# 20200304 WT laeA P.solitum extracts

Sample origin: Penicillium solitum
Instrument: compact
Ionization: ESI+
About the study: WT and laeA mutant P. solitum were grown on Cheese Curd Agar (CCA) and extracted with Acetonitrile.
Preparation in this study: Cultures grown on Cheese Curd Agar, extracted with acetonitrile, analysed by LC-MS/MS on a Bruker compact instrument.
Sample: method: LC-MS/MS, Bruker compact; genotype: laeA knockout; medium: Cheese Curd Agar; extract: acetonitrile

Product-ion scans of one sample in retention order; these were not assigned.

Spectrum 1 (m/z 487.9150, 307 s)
{"ms2": {"102.0585": 0.14, "116.0698": 1.00, "117.0727": 0.13, "120.0799": 0.10, "136.0713": 0.05, "136.0905": 0.06, "169.1298": 0.11, "183.1634": 0.05, "197.1288": 0.08, "217.1305": 0.07, "227.1022": 0.28, "229.1552": 0.06, "245.1098": 0.15, "245.1342": 0.06, "303.1552": 0.09, "319.1850": 0.05, "326.1712": 0.07, "381.7833": 0.05, "389.2036": 0.09, "390.2286": 0.05, "393.9221": 0.05, "394.0162": 0.05, "398.4235": 0.05, "410.1931": 0.05, "412.6875": 0.06, "428.2527": 0.05, "436.2826": 0.07, "445.1876": 0.06, "467.2982": 0.05, "468.7061": 0.05, "469.2427": 0.05, "471.8252": 0.05}}

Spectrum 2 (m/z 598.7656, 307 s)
{"ms2": {"102.0563": 0.17, "120.0765": 0.14, "130.0488": 0.20, "147.0755": 0.52, "148.0905": 0.12, "165.1172": 0.13, "169.1313": 0.17, "195.0769": 0.14, "199.0696": 0.22, "211.1465": 0.26, "217.0817": 0.29, "226.1220": 0.15, "227.1025": 0.15, "228.1314": 0.14, "234.1093": 0.93, "242.1550": 0.21, "245.1301": 0.21, "328.1913": 0.21, "328.2247": 0.13, "346.1641": 0.16, "357.2105": 0.24, "358.2092": 0.41, "371.1992": 0.16, "375.2478": 0.23, "424.5061": 0.14, "429.6745": 0.15, "457.2022": 0.16, "458.2761": 0.39, "473.2227": 0.14, "486.2690": 1.00, "503.0223": 0.20, "506.9363": 0.14, "514.5869": 0.13, "531.9004": 0.13, "583.2311": 0.16, "591.2645": 0.18}}

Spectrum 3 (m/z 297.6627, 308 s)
{"ms2": {"95.0936": 0.19, "97.0625": 0.16, "97.1127": 0.15, "104.0943": 0.11, "110.0713": 1.00, "111.0767": 0.17, "116.0708": 0.30, "120.0909": 0.13, "121.1001": 0.11, "123.1128": 0.14, "129.0611": 0.12, "129.9665": 0.12, "155.1102": 0.10, "156.1522": 0.12, "165.0248": 0.11, "166.0599": 0.26, "175.9622": 0.11, "188.0722": 0.11, "201.1254": 0.26, "210.1025": 0.12, "217.1655": 0.14, "221.0498": 0.11, "223.1564": 0.64, "223.1933": 0.17, "230.1624": 0.13, "234.1181": 0.31, "238.9227": 0.10, "249.1535": 0.11, "251.1543": 0.70, "252.1476": 0.24, "257.2474": 0.22, "257.2752": 0.15, "260.1034": 0.11, "265.0233": 0.11, "276.1621": 0.11, "281.0487": 0.18}}

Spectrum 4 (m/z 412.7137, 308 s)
{"ms2": {"102.0517": 0.18, "110.0746": 0.15, "116.0644": 0.14, "120.0818": 0.35, "123.0788": 0.10, "133.9190": 0.10, "136.0779": 1.00, "137.0908": 0.13, "147.0383": 0.15, "175.1168": 0.11, "194.0623": 0.10, "197.1299": 0.16, "199.1118": 0.13, "203.1179": 0.11, "214.1374": 0.11, "225.0435": 0.12, "229.1165": 0.10, "237.8971": 0.11, "261.1213": 0.12, "320.7718": 0.11, "322.2974": 0.12, "331.1841": 0.69, "331.2283": 0.19, "331.6869": 0.31, "332.1962": 0.20, "337.0920": 0.12, "339.1825": 0.10, "341.1523": 0.13, "345.0711": 0.15, "351.2964": 0.11, "354.1335": 0.13, "359.0226": 0.11, "371.3582": 0.11, "373.0902": 0.10, "391.6685": 0.18, "408.8875": 0.12}}

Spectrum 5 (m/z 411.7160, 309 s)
{"ms2": {"102.0563": 0.16, "110.0695": 0.24, "111.0864": 0.08, "116.0685": 0.20, "120.0718": 0.07, "136.0740": 1.00, "136.1122": 0.08, "137.0804": 0.16, "147.0441": 0.08, "175.1137": 0.14, "183.1658": 0.09, "199.1132": 0.14, "201.1216": 0.29, "223.1599": 0.08, "227.1035": 0.25, "229.1133": 0.11, "244.1317": 0.11, "251.1522": 0.20, "297.9600": 0.08, "310.1829": 0.07, "317.1244": 0.07, "321.1794": 0.09, "322.1795": 0.20, "328.0328": 0.10, "331.1835": 0.46, "331.2402": 0.08, "331.6854": 0.19, "331.7479": 0.10, "333.1673": 0.07, "334.0086": 0.08, "340.0584": 0.08, "363.2404": 0.07, "364.2440": 0.07, "366.1686": 0.17, "366.2524": 0.10, "400.2261": 0.08}}

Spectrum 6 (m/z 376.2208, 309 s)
{"ms2": {"107.0564": 0.06, "110.0732": 0.09, "113.9753": 0.08, "116.0661": 0.11, "117.0748": 0.05, "120.0800": 1.00, "125.0699": 0.06, "129.0999": 0.14, "133.9700": 0.09, "136.0741": 0.11, "139.0968": 0.06, "154.0938": 0.05, "162.8342": 0.05, "172.0439": 0.07, "183.1431": 0.09, "190.8700": 0.09, "202.8713": 0.06, "205.0187": 0.05, "211.8682": 0.06, "213.9977": 0.06, "216.9589": 0.06, "217.1290": 0.13, "229.1594": 0.10, "230.1535": 0.08, "233.9650": 0.07, "240.1017": 0.06, "240.8793": 0.08, "242.9055": 0.06, "279.1216": 0.05, "279.1559": 0.06, "279.8620": 0.06, "294.6799": 0.08, "301.1398": 0.06, "309.8383": 0.05, "311.1151": 0.06, "328.0847": 0.05}}

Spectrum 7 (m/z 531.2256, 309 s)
{"ms2": {"110.0715": 0.20, "116.0707": 0.20, "120.0802": 0.58, "129.1002": 0.35, "130.0654": 0.25, "132.0769": 0.31, "136.0752": 0.87, "156.0776": 0.28, "159.0928": 1.00, "170.0583": 0.32, "170.0760": 0.24, "179.0809": 0.22, "182.0775": 0.19, "183.1451": 0.23, "211.1443": 0.25, "213.1221": 0.40, "227.0993": 0.28, "248.1130": 0.25, "250.1266": 0.41, "260.1053": 0.19, "277.1301": 0.29, "285.0323": 0.70, "286.0390": 0.18, "303.0380": 0.30, "305.1250": 0.47, "313.0289": 0.27, "315.0433": 0.25, "320.9985": 0.17, "322.1543": 0.48, "330.0463": 0.18, "331.0410": 0.43, "339.2142": 0.18, "345.1494": 0.25, "448.1035": 0.18, "450.1152": 0.46, "489.2742": 0.17}}

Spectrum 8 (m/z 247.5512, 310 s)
{"ms2": {"101.0592": 0.11, "107.0492": 1.00, "107.0909": 0.12, "108.0665": 0.10, "113.9666": 0.22, "115.9592": 0.50, "119.0463": 0.13, "120.0783": 0.18, "120.0938": 0.12, "121.0729": 0.11, "121.0878": 0.11, "123.9694": 0.10, "136.0793": 0.22, "147.0570": 0.11, "154.0794": 0.11, "154.1585": 0.13, "155.0768": 0.11, "155.9745": 0.20, "163.9026": 0.11, "164.0152": 0.12, "176.0250": 0.10, "177.0929": 0.11, "188.9047": 0.12, "193.9891": 0.12, "206.0041": 0.11, "206.1076": 0.14, "206.8839": 0.11, "206.9151": 0.32, "208.0020": 0.18, "216.9115": 0.22, "224.9322": 0.18, "224.9620": 0.11, "228.0532": 0.15, "230.0236": 0.22, "231.0421": 0.14, "232.0237": 0.17}}

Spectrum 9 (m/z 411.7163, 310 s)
{"ms2": {"102.0524": 0.08, "110.0715": 0.44, "112.0779": 0.05, "116.0711": 0.17, "120.0799": 0.11, "136.0753": 1.00, "138.0669": 0.05, "147.0480": 0.06, "156.0733": 0.05, "167.0872": 0.05, "172.1086": 0.04, "175.1184": 0.07, "190.1233": 0.05, "199.1201": 0.07, "201.1236": 0.22, "216.0974": 0.05, "223.1509": 0.11, "227.1001": 0.12, "229.1177": 0.08, "233.1299": 0.07, "251.1487": 0.27, "251.1852": 0.04, "305.1571": 0.09, "318.9743": 0.05, "322.1816": 0.13, "323.2054": 0.05, "331.1832": 0.53, "331.6767": 0.08, "332.1833": 0.11, "335.3716": 0.04, "338.1814": 0.08, "340.1831": 0.05, "342.1968": 0.05, "345.1371": 0.04, "366.1781": 0.26, "402.8760": 0.05}}

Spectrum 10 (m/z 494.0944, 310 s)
{"ms2": {"112.1047": 0.15, "113.0559": 0.17, "116.0658": 0.19, "125.0717": 0.16, "136.0771": 0.45, "169.1305": 0.31, "183.1431": 0.20, "197.1342": 0.43, "211.1498": 0.28, "227.1007": 0.16, "230.0238": 0.36, "233.0583": 0.17, "282.2202": 0.15, "285.0311": 1.00, "287.0338": 0.17, "293.0508": 0.16, "295.0714": 0.16, "303.0399": 0.66, "304.0412": 0.22, "305.0522": 0.30, "310.2219": 0.28, "311.2123": 0.15, "313.0280": 0.25, "315.0443": 0.24, "316.0525": 0.18, "317.0513": 0.20, "331.0327": 0.48, "331.1084": 0.16, "333.0424": 0.25, "372.2177": 0.16, "385.1718": 0.19, "391.2608": 0.16, "396.1492": 0.17, "422.1127": 0.18, "449.0898": 0.19, "450.1087": 0.21}}

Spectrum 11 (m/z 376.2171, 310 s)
{"ms2": {"101.0747": 0.07, "107.0485": 0.10, "114.0937": 0.09, "115.9586": 0.07, "118.0641": 0.07, "119.0443": 0.10, "120.0783": 1.00, "125.0984": 0.07, "129.1058": 0.10, "130.0510": 0.07, "130.1065": 0.11, "136.0750": 0.26, "147.0355": 0.09, "149.0688": 0.09, "173.9952": 0.09, "186.0366": 0.08, "197.1300": 0.12, "211.0843": 0.08, "211.1342": 0.11, "215.8396": 0.08, "217.1325": 0.30, "228.1627": 0.07, "229.1519": 0.16, "230.1771": 0.09, "244.1421": 0.07, "271.0886": 0.09, "277.0350": 0.13, "277.2831": 0.07, "279.0312": 0.07, "280.1584": 0.09, "288.7449": 0.07, "296.1762": 0.07, "299.0695": 0.08, "341.0930": 0.09, "352.0859": 0.09, "373.1034": 0.07}}

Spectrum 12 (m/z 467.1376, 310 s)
{"ms2": {"116.0712": 0.20, "119.0518": 0.07, "119.0639": 0.09, "120.0804": 0.09, "121.0844": 0.07, "136.0743": 0.27, "165.0572": 0.29, "182.0805": 1.00, "183.1470": 0.09, "185.1619": 0.07, "213.1177": 0.10, "231.1181": 0.33, "231.1426": 0.09, "232.1106": 0.06, "276.9893": 0.06, "313.0195": 0.15, "328.1048": 0.07, "329.1630": 0.09, "331.0464": 0.12, "332.1409": 0.06, "333.0476": 0.12, "345.8289": 0.06, "356.0219": 0.07, "378.9786": 0.11, "409.1116": 0.08, "410.4599": 0.10, "421.1115": 0.06, "422.2818": 0.09, "432.0317": 0.07, "438.1173": 0.06, "448.0900": 0.07, "450.1158": 0.19, "451.1154": 0.08, "459.1631": 0.06, "463.9018": 0.07, "465.5517": 0.07}}

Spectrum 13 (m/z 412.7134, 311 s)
{"ms2": {"102.0629": 0.06, "110.0705": 0.38, "111.0747": 0.04, "115.0837": 0.06, "116.0703": 0.17, "120.0825": 0.10, "136.0737": 1.00, "137.0710": 0.08, "147.0472": 0.09, "158.0868": 0.06, "175.1175": 0.14, "199.1081": 0.21, "201.1222": 0.14, "223.1531": 0.11, "227.0986": 0.10, "228.1048": 0.07, "229.1195": 0.06, "233.1243": 0.04, "250.1736": 0.05, "251.1578": 0.06, "261.1442": 0.04, "310.2071": 0.04, "317.1562": 0.05, "322.1836": 0.12, "322.7887": 0.05, "331.1833": 0.73, "331.6912": 0.18, "339.1821": 0.05, "340.1901": 0.09, "341.1913": 0.05, "350.9702": 0.04, "366.1753": 0.18, "372.0787": 0.05, "379.0193": 0.04, "412.7076": 0.05}}

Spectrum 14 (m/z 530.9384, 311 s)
{"ms2": {"106.0518": 0.09, "141.1027": 0.30, "159.0925": 0.14, "165.0541": 0.10, "169.0938": 0.16, "182.0783": 0.17, "213.1211": 0.18, "217.0803": 0.13, "217.1335": 0.19, "245.1273": 0.13, "262.1051": 0.12, "310.2090": 0.09, "316.1960": 0.09, "322.1540": 0.47, "323.1524": 0.09, "345.1628": 0.16, "350.1499": 0.36, "351.1404": 0.15, "352.2041": 0.11, "409.9500": 0.10, "454.1444": 0.09, "474.9099": 0.20, "476.0884": 0.09, "494.0984": 1.00, "494.1657": 0.15, "495.1100": 0.20, "502.5295": 0.12, "507.2594": 0.33, "507.6024": 0.40, "507.9314": 0.15, "508.2852": 0.11, "510.1497": 0.14, "514.2005": 0.21, "525.2809": 0.17, "525.5944": 0.09, "530.9345": 0.93}}

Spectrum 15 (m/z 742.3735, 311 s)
{"ms2": {"101.0702": 0.10, "116.0785": 0.09, "120.0832": 0.21, "155.0795": 0.23, "183.1490": 0.12, "217.1340": 0.25, "230.1149": 0.07, "231.0963": 1.00, "231.1373": 0.08, "232.1015": 0.15, "240.1732": 0.12, "245.1276": 0.17, "246.1314": 0.08, "252.1339": 0.20, "268.1763": 0.14, "274.1474": 0.07, "300.0524": 0.08, "302.1430": 0.24, "303.1516": 0.08, "337.2223": 0.33, "363.0954": 0.08, "365.2257": 0.35, "366.2199": 0.08, "370.2270": 0.11, "387.2322": 0.08, "399.2179": 0.09, "484.2913": 0.49, "484.4195": 0.08, "485.2931": 0.18, "512.2874": 0.63, "513.2883": 0.26, "587.8985": 0.08, "594.1299": 0.08, "595.3013": 0.21, "596.3148": 0.10, "742.3713": 0.42}}

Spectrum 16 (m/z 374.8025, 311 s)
{"ms2": {"102.0544": 0.25, "106.0505": 0.33, "116.0704": 0.28, "119.0526": 0.14, "136.0757": 1.00, "137.0788": 0.24, "147.0449": 0.26, "156.0729": 0.14, "169.1289": 0.29, "182.9621": 0.14, "183.1181": 0.16, "217.1345": 0.78, "218.1351": 0.22, "229.0719": 0.18, "229.1565": 0.49, "233.1247": 0.20, "245.1214": 0.78, "252.1506": 0.15, "261.1150": 0.14, "268.1656": 0.21, "279.1774": 0.23, "280.1823": 0.25, "284.2687": 0.16, "289.1126": 0.15, "295.1251": 0.15, "296.0706": 0.21, "306.1935": 0.14, "309.1250": 0.18, "316.1128": 0.14, "326.1709": 0.16, "348.0846": 0.14, "349.1351": 0.20, "355.0829": 0.20, "358.0582": 0.16, "370.1424": 0.14, "371.1215": 0.14}}

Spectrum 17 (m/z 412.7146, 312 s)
{"ms2": {"102.0537": 0.06, "110.0714": 0.08, "116.0691": 0.08, "119.0489": 0.10, "120.0781": 0.06, "136.0752": 1.00, "137.0798": 0.10, "147.0415": 0.11, "156.0758": 0.04, "158.0996": 0.03, "159.0844": 0.03, "175.1172": 0.15, "190.0902": 0.03, "199.1070": 0.12, "201.1203": 0.12, "202.1283": 0.04, "211.1403": 0.03, "223.1552": 0.03, "227.1012": 0.17, "233.1290": 0.08, "251.1556": 0.06, "261.1221": 0.04, "269.1599": 0.06, "305.1586": 0.06, "322.1919": 0.13, "331.1860": 0.79, "331.6870": 0.48, "332.1952": 0.10, "333.1905": 0.04, "340.1896": 0.09, "341.1861": 0.03, "366.1795": 0.09, "366.2178": 0.03, "372.1785": 0.03, "373.1498": 0.04, "412.7094": 0.04}}

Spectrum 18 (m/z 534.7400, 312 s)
{"ms2": {"102.0548": 0.74, "106.0500": 0.51, "116.0716": 0.14, "120.0790": 0.28, "129.0999": 0.16, "136.0783": 0.36, "199.0681": 0.13, "211.1418": 0.24, "211.1619": 0.27, "213.1221": 0.67, "217.0798": 0.54, "231.0986": 0.23, "235.0934": 0.19, "245.1296": 0.16, "261.1815": 0.13, "274.1062": 0.14, "299.6785": 0.14, "308.2031": 0.23, "326.2018": 0.16, "331.0431": 0.18, "395.2010": 0.14, "403.7517": 0.17, "408.7040": 0.29, "409.2085": 0.17, "421.2868": 0.47, "423.2705": 0.34, "444.1762": 0.17, "444.2009": 0.15, "450.1049": 0.31, "468.1158": 0.24, "476.1006": 0.16, "488.7319": 0.15, "489.2253": 0.16, "489.2576": 0.14, "494.1053": 1.00, "495.1009": 0.18}}

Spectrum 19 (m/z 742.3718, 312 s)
{"ms2": {"129.1054": 0.08, "155.0812": 0.26, "156.0843": 0.06, "183.1469": 0.14, "217.1291": 0.33, "217.1569": 0.07, "231.0958": 1.00, "232.1072": 0.11, "240.1743": 0.18, "243.1349": 0.08, "245.1287": 0.26, "252.1331": 0.24, "268.1670": 0.09, "284.1372": 0.13, "302.1440": 0.11, "337.2279": 0.36, "338.2236": 0.12, "365.2241": 0.37, "366.2190": 0.11, "366.2361": 0.11, "371.2110": 0.10, "399.2135": 0.10, "439.2680": 0.07, "441.2271": 0.09, "466.3024": 0.07, "484.2956": 0.72, "484.3361": 0.26, "485.3081": 0.19, "486.3104": 0.07, "498.2625": 0.11, "512.2858": 0.55, "512.3638": 0.07, "513.2913": 0.32, "571.0212": 0.07, "595.3109": 0.13, "596.3239": 0.09}}

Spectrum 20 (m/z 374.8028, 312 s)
{"ms2": {"102.0544": 0.18, "106.0507": 0.13, "114.1063": 0.09, "119.0471": 0.13, "120.0820": 0.16, "136.0740": 1.00, "137.0749": 0.10, "147.0432": 0.18, "162.0851": 0.09, "185.1118": 0.09, "195.1302": 0.09, "197.1253": 0.14, "211.1427": 0.15, "217.0843": 0.17, "217.1294": 0.22, "229.1597": 0.36, "231.0974": 0.19, "232.1019": 0.18, "245.1173": 0.28, "245.1332": 0.23, "246.1549": 0.09, "263.1335": 0.09, "279.1661": 0.15, "290.8775": 0.11, "301.1259": 0.12, "308.0013": 0.08, "308.3811": 0.09, "308.9345": 0.10, "313.7092": 0.10, "341.1162": 0.20, "349.1386": 0.12, "358.0725": 0.11}}

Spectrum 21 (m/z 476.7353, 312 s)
{"ms2": {"110.0678": 0.15, "113.0574": 0.24, "116.0669": 0.22, "120.0809": 0.87, "129.1029": 0.68, "130.0499": 0.13, "137.0682": 0.11, "148.0617": 0.19, "186.1213": 0.24, "199.1375": 0.13, "211.1579": 0.12, "217.1302": 0.18, "219.1122": 0.13, "222.1477": 0.12, "227.1005": 0.15, "229.1230": 0.13, "245.1329": 0.21, "259.1417": 0.14, "276.1686": 0.14, "302.6736": 0.11, "326.1684": 0.18, "333.1712": 0.25, "333.2159": 0.16, "339.2084": 0.11, "363.1925": 0.12, "374.1668": 0.23, "392.1808": 0.14, "394.1962": 0.15, "395.2003": 0.11, "403.2010": 1.00, "403.7055": 0.38, "404.2117": 0.17, "419.7144": 0.12, "429.6753": 0.13, "473.2553": 0.18, "476.7410": 0.46}}

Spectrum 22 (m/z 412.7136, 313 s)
{"ms2": {"102.0554": 0.06, "104.0536": 0.03, "110.0713": 0.07, "116.0693": 0.08, "119.0485": 0.05, "120.0854": 0.07, "136.0748": 1.00, "137.0769": 0.08, "147.0413": 0.10, "175.1163": 0.07, "183.1564": 0.03, "199.1071": 0.21, "201.1224": 0.09, "213.1205": 0.02, "215.1472": 0.04, "227.1009": 0.20, "229.1176": 0.03, "229.1340": 0.03, "233.1283": 0.05, "234.1268": 0.03, "243.1308": 0.04, "251.1467": 0.03, "261.1378": 0.05, "305.1583": 0.07, "305.2012": 0.03, "322.1909": 0.08, "322.6845": 0.03, "323.1858": 0.04, "331.1854": 0.59, "331.6859": 0.18, "332.1887": 0.08, "338.1974": 0.03, "340.1927": 0.06, "366.1670": 0.04, "366.2045": 0.03, "366.2422": 0.04}}

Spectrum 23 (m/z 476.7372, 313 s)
{"ms2": {"102.0542": 0.14, "120.0798": 1.00, "121.0841": 0.09, "129.1007": 0.31, "130.0570": 0.07, "136.0789": 0.11, "186.1217": 0.18, "217.1358": 0.08, "227.0969": 0.15, "229.1184": 0.07, "230.1338": 0.06, "231.1304": 0.07, "245.1268": 0.07, "264.1281": 0.09, "277.1441": 0.09, "326.1718": 0.15, "333.1786": 0.12, "334.1768": 0.07, "347.3786": 0.07, "371.9623": 0.08, "374.1719": 0.18, "375.1741": 0.07, "394.1944": 0.08, "394.6910": 0.11, "403.2037": 0.89, "403.7048": 0.43, "404.1989": 0.13, "412.2218": 0.07, "416.1767": 0.06, "445.2396": 0.19, "449.1082": 0.06, "450.3038": 0.06, "469.6590": 0.06, "473.2286": 0.08, "474.2348": 0.07, "476.7321": 0.19}}

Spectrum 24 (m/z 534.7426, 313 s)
{"ms2": {"102.0571": 0.57, "106.0488": 0.65, "116.0663": 0.23, "120.0787": 0.62, "126.0557": 0.20, "136.0785": 0.21, "169.1302": 0.15, "183.1584": 0.23, "208.0150": 0.15, "211.1610": 0.33, "213.1225": 0.49, "217.0792": 0.60, "231.0974": 0.33, "235.0863": 0.19, "245.1269": 0.19, "261.1198": 0.16, "261.1420": 0.15, "308.1978": 0.23, "326.1732": 0.22, "326.2041": 0.44, "353.6760": 0.22, "371.1193": 0.17, "408.6988": 0.18, "414.8943": 0.16, "421.2775": 0.27, "423.2567": 1.00, "424.2699": 0.25, "457.2108": 0.20, "461.2256": 0.17, "475.3825": 0.21, "475.7179": 0.17, "482.2383": 0.21, "489.2343": 0.43, "494.0917": 0.28, "525.7205": 0.18, "532.5982": 0.16}}

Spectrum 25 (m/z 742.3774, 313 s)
{"ms2": {"115.0949": 0.12, "120.0851": 0.10, "155.0834": 0.20, "183.1491": 0.17, "217.1322": 0.23, "230.1167": 0.14, "231.0964": 1.00, "235.1272": 0.13, "240.1665": 0.21, "244.1305": 0.10, "245.1315": 0.38, "252.1339": 0.10, "268.1589": 0.13, "284.1393": 0.11, "328.1644": 0.14, "337.2192": 0.35, "337.2487": 0.18, "338.2296": 0.15, "341.1970": 0.11, "365.2154": 0.65, "366.2533": 0.11, "441.2310": 0.11, "484.2879": 0.40, "484.3488": 0.19, "484.3950": 0.11, "485.2851": 0.39, "485.3428": 0.13, "512.2864": 0.66, "513.2994": 0.12, "514.3140": 0.12, "587.3143": 0.11, "595.2994": 0.21, "595.3237": 0.19, "596.2994": 0.11, "737.9563": 0.10, "742.3715": 0.66}}

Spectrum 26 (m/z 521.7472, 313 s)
{"ms2": {"101.0746": 0.16, "102.0541": 0.20, "110.0739": 0.33, "116.0707": 0.18, "126.0508": 0.22, "129.1149": 0.25, "136.0759": 0.65, "147.0681": 0.17, "169.1366": 0.27, "183.1480": 0.17, "197.1341": 0.24, "211.1471": 0.18, "217.1299": 0.76, "233.1326": 0.19, "244.1370": 0.22, "245.1279": 0.89, "261.1215": 1.00, "263.1463": 0.27, "271.1031": 0.93, "282.2206": 0.17, "299.0663": 0.34, "300.0670": 0.23, "316.1573": 0.21, "318.1590": 0.39, "318.6563": 0.17, "361.1806": 0.25, "407.8540": 0.18, "408.1890": 0.23, "412.8843": 0.20, "440.2190": 0.41, "440.7197": 0.35, "441.7242": 0.18, "453.2903": 0.17, "502.2846": 0.18, "502.7644": 0.18, "513.2545": 0.17}}

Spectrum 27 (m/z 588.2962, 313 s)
{"ms2": {"120.0797": 0.23, "129.0980": 0.10, "136.0745": 0.12, "183.1489": 0.21, "199.1089": 0.44, "217.1361": 0.75, "218.1387": 0.14, "226.1194": 0.09, "227.1026": 1.00, "229.1135": 0.26, "229.1525": 0.11, "245.1319": 0.31, "246.1569": 0.08, "247.1308": 0.21, "248.1601": 0.09, "342.6507": 0.09, "344.1814": 0.95, "344.2309": 0.15, "345.1881": 0.12, "345.2383": 0.08, "364.7848": 0.11, "402.7333": 0.08, "404.3380": 0.13, "428.2640": 0.08, "449.4927": 0.11, "491.2399": 0.09, "491.2734": 0.08, "493.4030": 0.09, "502.2599": 0.09, "503.2698": 0.10, "513.1599": 0.08, "517.1095": 0.12, "523.7269": 0.09, "535.0750": 0.09, "549.0060": 0.09, "557.1131": 0.08}}

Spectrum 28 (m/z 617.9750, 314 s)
{"ms2": {"120.0814": 0.08, "147.0772": 0.06, "211.1419": 0.07, "213.1252": 0.12, "244.1354": 0.18, "245.1276": 0.09, "261.1212": 0.07, "296.1693": 0.06, "316.1928": 0.08, "324.1596": 0.07, "341.1835": 1.00, "342.1865": 0.23, "363.1728": 0.09, "377.0887": 0.06, "406.2196": 0.06, "419.7169": 0.15, "455.9076": 0.09, "460.7013": 0.06, "468.2520": 0.06, "480.9691": 0.06, "501.4465": 0.06, "504.5878": 0.09, "504.6824": 0.08, "507.2726": 0.07, "512.9129": 0.06, "526.2709": 0.09, "536.6171": 0.06, "549.8321": 0.07, "556.4261": 0.06, "557.9436": 0.06, "570.0628": 0.06, "570.9301": 0.06, "579.6328": 0.07, "583.3748": 0.06, "585.0001": 0.06, "607.8129": 0.08}}

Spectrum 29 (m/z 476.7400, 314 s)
{"ms2": {"110.0712": 0.15, "116.0762": 0.24, "120.0800": 0.83, "129.1079": 0.15, "148.0676": 0.14, "165.0515": 0.10, "172.1185": 0.09, "183.1541": 0.13, "186.1213": 0.28, "217.1332": 0.39, "227.1027": 0.29, "245.1302": 0.21, "276.1550": 0.10, "325.1031": 0.09, "326.1674": 0.19, "333.1775": 0.13, "335.8181": 0.09, "340.3744": 0.12, "355.9000": 0.10, "364.1650": 0.12, "369.1948": 0.10, "391.2931": 0.10, "394.2056": 0.13, "396.0906": 0.09, "399.9109": 0.10, "400.4614": 0.10, "403.2077": 1.00, "403.7035": 0.21, "403.7787": 0.11, "404.1939": 0.12, "412.2573": 0.09, "426.6859": 0.10, "431.4612": 0.09, "441.1037": 0.09, "473.5662": 0.10, "475.2201": 0.09}}

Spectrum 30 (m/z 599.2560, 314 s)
{"ms2": {"102.0534": 0.23, "106.0510": 0.14, "129.0979": 0.17, "147.0955": 0.14, "148.0598": 0.60, "189.0852": 0.16, "197.1227": 0.14, "212.1026": 0.16, "217.1027": 0.17, "217.1299": 0.14, "226.1333": 0.13, "227.1022": 0.17, "234.1095": 0.13, "235.0943": 1.00, "258.0993": 0.14, "272.1751": 0.28, "272.2097": 0.15, "300.1284": 0.13, "320.2471": 0.17, "326.1702": 0.15, "349.1833": 0.20, "409.2096": 0.31, "420.2222": 0.20, "438.0900": 0.13, "451.8950": 0.20, "471.4515": 0.14, "485.1913": 0.13, "489.2659": 0.21, "493.5827": 0.13, "502.5286": 0.14, "504.2641": 0.15, "504.4965": 0.14, "525.7379": 0.19, "539.4595": 0.20, "555.6088": 0.13, "593.0102": 0.19}}
